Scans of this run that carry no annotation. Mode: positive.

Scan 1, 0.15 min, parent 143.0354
#Product m/z	Relative intensity
43.9831	12
44.0263	2
44.9967	4
45.0328	3
55.0178	2
55.9343	38
56.9414	3
60.9861	100
70.9410	6

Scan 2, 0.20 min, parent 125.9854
#Product m/z	Relative intensity
40.9684	100
67.9350	22
86.9188	2

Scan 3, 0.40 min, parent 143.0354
#Product m/z	Relative intensity
43.0165	4
43.9833	24
55.9342	27
58.0052	4
60.9862	100
68.0249	4
71.0157	2
73.0282	2

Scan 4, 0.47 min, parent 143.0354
#Product m/z	Relative intensity
41.0378	15
43.9830	20
51.0217	9
55.9339	18
60.9857	100
71.0108	4

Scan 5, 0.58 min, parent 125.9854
#Product m/z	Relative intensity
40.9676	13
55.9341	100
67.9346	17
125.9849	28

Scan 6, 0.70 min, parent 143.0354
#Product m/z	Relative intensity
43.9832	12
51.0223	4
55.9335	25
58.9313	6
60.9857	100
87.0065	5
113.0229	6

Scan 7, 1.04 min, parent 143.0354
#Product m/z	Relative intensity
55.9335	19
60.9860	45
69.0325	20
79.0176	10
84.9594	5
96.9603	3
97.0282	21
98.9691	8
102.0131	75
102.0513	2
114.9711	6
143.0335	100

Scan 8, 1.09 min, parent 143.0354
#Product m/z	Relative intensity
41.0387	3
55.9343	10
57.0328	4
60.9851	10
69.0330	3
96.9605	30
97.0263	9
97.0362	5
98.9679	5
99.9688	5
102.0129	79
114.0294	7
126.1258	8
143.0330	100

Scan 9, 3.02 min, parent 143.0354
#Product m/z	Relative intensity
41.0383	4
60.9873	8
69.0332	10
96.9596	13
97.0285	5
102.0134	84
125.0235	3
143.0332	100

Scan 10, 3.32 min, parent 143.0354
#Product m/z	Relative intensity
55.9342	6
57.0327	2
60.9861	18
69.0330	12
83.0112	2
83.0478	3
97.0276	6
100.9308	2
102.0125	66
102.0516	2
102.9972	4
115.0871	4
143.0332	100

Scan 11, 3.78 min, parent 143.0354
#Product m/z	Relative intensity
55.9345	16
60.9862	48
69.0331	28
73.0282	2
94.9666	2
96.9609	12
97.0277	8
102.0128	100
104.0180	15
143.0328	91

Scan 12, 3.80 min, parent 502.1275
#Product m/z	Relative intensity
60.0813	4
86.0951	4
87.0533	6
113.1050	7
126.0241	5
184.0901	54
185.0974	20
305.0092	7
357.0503	5
366.0818	13
382.0324	7
399.0618	24
458.1366	100
502.1292	14

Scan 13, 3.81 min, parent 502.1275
#Product m/z	Relative intensity
60.0799	44
113.1060	31
126.0244	74
184.0904	90
185.0969	54
240.0961	17
274.0460	57
277.0162	99
288.0561	20
305.0120	100
337.0793	19
338.0871	28
357.0518	18
366.0859	77

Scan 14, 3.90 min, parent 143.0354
#Product m/z	Relative intensity
41.0384	10
55.9339	3
60.9854	25
69.0325	9
73.0131	4
81.0318	2
81.9083	1
96.9600	16
97.0257	10
97.0378	2
102.0122	40
102.0509	1
125.0229	4
143.0336	100

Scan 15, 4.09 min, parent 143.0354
#Product m/z	Relative intensity
41.0381	2
42.0453	8
43.0188	16
51.0229	3
55.9345	7
60.9859	100
61.0064	3
67.0181	16
68.0248	9
101.0727	5
113.0237	2

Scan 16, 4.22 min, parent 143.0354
#Product m/z	Relative intensity
43.0179	15
55.9341	1
60.9852	12
68.9967	5
69.0334	20
88.9900	2
94.9655	3
96.9611	10
97.0286	2
97.1062	1
98.9592	3
102.0127	48
113.9975	9
143.0336	100

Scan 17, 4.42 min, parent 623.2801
#Product m/z	Relative intensity
44.0480	16
87.0538	8
159.0895	19
187.1443	16
188.0689	53
189.1013	10
205.0957	35
206.1163	100
263.1371	17
291.1340	40
311.1348	13
348.1509	21
390.8979	11
564.1254	7

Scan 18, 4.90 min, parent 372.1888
#Product m/z	Relative intensity
69.0678	48
100.1105	100
139.0876	11
149.0573	53
153.0110	15
210.9910	29
222.0853	62

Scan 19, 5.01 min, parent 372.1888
#Product m/z	Relative intensity
86.0963	100
86.1219	3
99.1060	48
142.0635	58
157.1074	4
179.0797	23
204.0667	24
230.0274	63
289.8138	31
346.1720	25

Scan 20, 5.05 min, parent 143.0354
#Product m/z	Relative intensity
43.0170	9
55.9340	6
59.0070	8
60.9858	21
69.0332	8
96.9597	4
97.0271	3
97.9673	5
102.0133	37
102.1037	1
102.9625	1
115.0944	8
143.0336	100

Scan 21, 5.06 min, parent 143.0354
#Product m/z	Relative intensity
43.9830	13
44.9969	11
52.0300	9
55.0174	14
56.9647	17
60.9855	100
62.9817	3
68.9647	6
75.0272	16
113.0209	12

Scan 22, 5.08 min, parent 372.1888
#Product m/z	Relative intensity
76.9962	70
97.0286	40
126.9678	27
140.0683	100
140.1202	4
237.0841	68

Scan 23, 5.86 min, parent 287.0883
#Product m/z	Relative intensity
170.0590	12
183.0063	13
256.0829	7
287.0914	100

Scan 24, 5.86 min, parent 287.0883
#Product m/z	Relative intensity
121.0562	3
158.0852	100
158.1244	7
158.1529	3

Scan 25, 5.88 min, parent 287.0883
#Product m/z	Relative intensity
147.0796	47
147.1272	5
217.0688	12
237.1835	28
287.0913	100

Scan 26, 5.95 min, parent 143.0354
#Product m/z	Relative intensity
43.0172	14
60.9857	16
69.0332	15
98.9726	11
102.0129	63
102.9954	12
125.0212	3
125.0700	2
143.0331	100

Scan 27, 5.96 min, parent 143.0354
#Product m/z	Relative intensity
43.9817	4
55.0161	11
55.9343	3
60.9861	100
61.0272	2
97.0283	4

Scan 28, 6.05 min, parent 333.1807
#Product m/z	Relative intensity
58.0646	4
86.0945	3
100.1115	100
136.0752	24
178.0842	21

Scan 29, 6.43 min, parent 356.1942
#Product m/z	Relative intensity
109.0366	21
178.8948	14
190.9654	100
191.0364	4
222.8555	23
348.1485	14

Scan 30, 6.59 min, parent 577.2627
#Product m/z	Relative intensity
218.9858	3
237.0119	12
247.1275	4
251.8926	3
362.9912	4
372.1838	17
444.2105	100
447.3092	6
515.2597	21
574.2274	3
577.2612	95

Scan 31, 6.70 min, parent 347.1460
#Product m/z	Relative intensity
46.0223	2
83.0099	16
120.0808	2
287.1224	19
287.1544	2
287.1896	1
347.1458	100

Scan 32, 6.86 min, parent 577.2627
#Product m/z	Relative intensity
55.0531	36
100.1120	21
176.0686	27
207.7658	7
246.0756	45
249.1169	9
285.0845	24
298.0121	7
327.1678	61
372.1932	7
385.1981	22
412.1864	68
444.2108	100
545.2301	25

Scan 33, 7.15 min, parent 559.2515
#Product m/z	Relative intensity
100.1119	74
178.0867	23
207.1088	12
227.0783	23
228.0633	8
246.0735	100
247.0797	11
248.1137	6
249.1204	6
274.1418	10
355.1631	45
355.2643	7
373.1724	11
559.2493	15

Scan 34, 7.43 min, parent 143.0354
#Product m/z	Relative intensity
60.9859	100
61.0245	4
69.0327	6
113.0232	39
113.0442	2

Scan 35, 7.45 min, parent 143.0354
#Product m/z	Relative intensity
41.0364	18
43.0170	11
54.9845	5
55.9327	4
57.9413	20
60.9859	100
69.0326	20
113.0206	18

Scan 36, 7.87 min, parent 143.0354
#Product m/z	Relative intensity
51.0230	46
53.0018	22
55.0154	38
55.0419	42
60.9856	100
67.0167	42

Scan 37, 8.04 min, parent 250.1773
#Product m/z	Relative intensity
196.6808	12
250.1782	100

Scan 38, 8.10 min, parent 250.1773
#Product m/z	Relative intensity
87.1016	14
136.1207	13
138.8230	21
138.8392	7
250.1797	100

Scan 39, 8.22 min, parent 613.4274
#Product m/z	Relative intensity
86.0952	11
216.1316	18
285.2154	34
329.2195	16
330.2177	14
386.2613	14
398.2956	10
412.3179	12
416.2476	13
434.2130	11
499.3436	14
551.3898	12
595.4239	13
613.4266	100

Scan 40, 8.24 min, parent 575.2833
#Product m/z	Relative intensity
95.0478	14
119.0491	10
151.0975	11
197.0652	11
200.0681	40
238.0700	16
251.0804	9
327.1658	14
339.1880	18
356.1640	9
372.1877	12
483.2304	20
485.1775	14
543.2570	100

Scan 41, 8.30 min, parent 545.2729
#Product m/z	Relative intensity
147.1179	10
167.1155	4
230.0771	15
251.0768	5
355.7457	5
356.1919	100
356.3348	3
357.3771	4
372.1932	3
382.1518	5
413.0567	2
527.3256	3
545.2729	11

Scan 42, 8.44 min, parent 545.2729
#Product m/z	Relative intensity
200.0668	5
230.0805	5
354.1708	2
356.1949	100
356.4253	5
372.1674	7
471.1004	6
509.2740	5
545.2739	57

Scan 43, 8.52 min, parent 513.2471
#Product m/z	Relative intensity
98.0956	9
100.1099	8
152.0368	11
205.0588	11
233.0743	11
246.0723	35
248.1124	18
249.1205	12
259.1057	13
296.1243	10
308.1736	16
328.2930	11
363.1412	25
513.2480	100

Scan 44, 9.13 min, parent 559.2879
#Product m/z	Relative intensity
230.0805	5
370.2090	21
370.2485	2
420.0191	5
467.2390	6
527.2605	25
529.2373	2
559.2889	100

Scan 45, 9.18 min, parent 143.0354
#Product m/z	Relative intensity
74.9415	20
74.9585	3
85.0471	12
143.0331	100

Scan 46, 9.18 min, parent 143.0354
#Product m/z	Relative intensity
43.9831	37
55.0539	9
60.9859	100
61.0090	5
95.0137	13

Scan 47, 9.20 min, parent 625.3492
#Product m/z	Relative intensity
256.0985	3
257.1072	13
259.1246	2
312.1660	5
441.2291	100
442.2339	4
443.2439	2
625.3489	83

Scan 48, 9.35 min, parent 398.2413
#Product m/z	Relative intensity
160.0749	15
220.1122	15
227.1448	6
266.0784	4
323.1276	15
324.2028	8
380.1949	64
398.2410	100

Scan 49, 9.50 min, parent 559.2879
#Product m/z	Relative intensity
95.0340	26
148.0729	9
166.0814	12
184.0725	100
283.1041	7
284.1175	14
311.1689	11
324.9408	11
339.1667	14
348.1689	11
356.1947	40
467.2402	20
527.2618	56
559.2925	26

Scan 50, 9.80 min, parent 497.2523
#Product m/z	Relative intensity
100.1127	3
168.0999	19
184.0737	9
185.0586	9
242.8766	2
248.1133	11
282.6871	9
308.1745	30
318.9168	2
336.1772	2
363.1397	30
381.2020	7
398.2242	5
497.2499	100

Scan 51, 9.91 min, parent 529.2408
#Product m/z	Relative intensity
100.1121	25
205.0591	25
223.0448	30
230.0760	8
249.1196	5
257.2626	11
284.1847	8
338.1817	11
339.1104	27
339.3646	12
356.1970	100
395.1355	92
407.1812	27
529.2371	10

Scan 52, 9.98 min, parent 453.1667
#Product m/z	Relative intensity
95.0842	31
141.0259	11
146.1030	65
247.0426	35
281.2656	48
312.2594	32
320.6844	9
453.1670	100

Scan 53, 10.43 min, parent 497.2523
#Product m/z	Relative intensity
100.1120	23
151.0449	14
184.0731	21
212.0671	11
230.0784	32
242.1523	13
249.1206	19
277.1326	11
308.1711	8
339.1617	6
363.1433	41
370.1547	6
398.2278	6
497.2549	100

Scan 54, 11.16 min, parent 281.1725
#Product m/z	Relative intensity
207.1388	15
281.1727	100

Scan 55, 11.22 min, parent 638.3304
#Product m/z	Relative intensity
299.1585	1
459.3092	3
636.4314	3
636.4571	1
638.3308	100

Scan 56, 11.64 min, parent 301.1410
#Product m/z	Relative intensity
218.9394	14
301.1408	100

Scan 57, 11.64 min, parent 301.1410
#Product m/z	Relative intensity
112.9678	51
190.1027	100
190.1347	3

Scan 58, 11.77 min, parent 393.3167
#Product m/z	Relative intensity
67.0527	15
69.0687	18
71.0885	30
125.1174	23
155.0115	95
175.1133	16
249.1644	16
269.1913	16
281.2251	15
352.1922	47
357.1882	19
375.3087	17
375.3384	15
393.3175	100

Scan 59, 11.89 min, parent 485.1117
#Product m/z	Relative intensity
59.0488	100
59.0704	7
59.0803	3
83.0856	84

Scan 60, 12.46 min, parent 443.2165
#Product m/z	Relative intensity
70.0641	6
98.0591	10
125.0230	8
136.0739	5
140.0699	19
164.0695	7
182.0802	17
184.0756	100
185.0800	11
196.0750	6
199.1332	6
283.1087	6
305.0887	8
337.1534	7

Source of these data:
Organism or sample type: Aspergillus section Flavi
MS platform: Agilent Quadrupole Time-of-Flight LC/MS
Extract: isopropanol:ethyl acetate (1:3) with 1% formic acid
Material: agar culture plugs
Medium: Czapek yeast agar (CYA)
Time: 7 days
Title: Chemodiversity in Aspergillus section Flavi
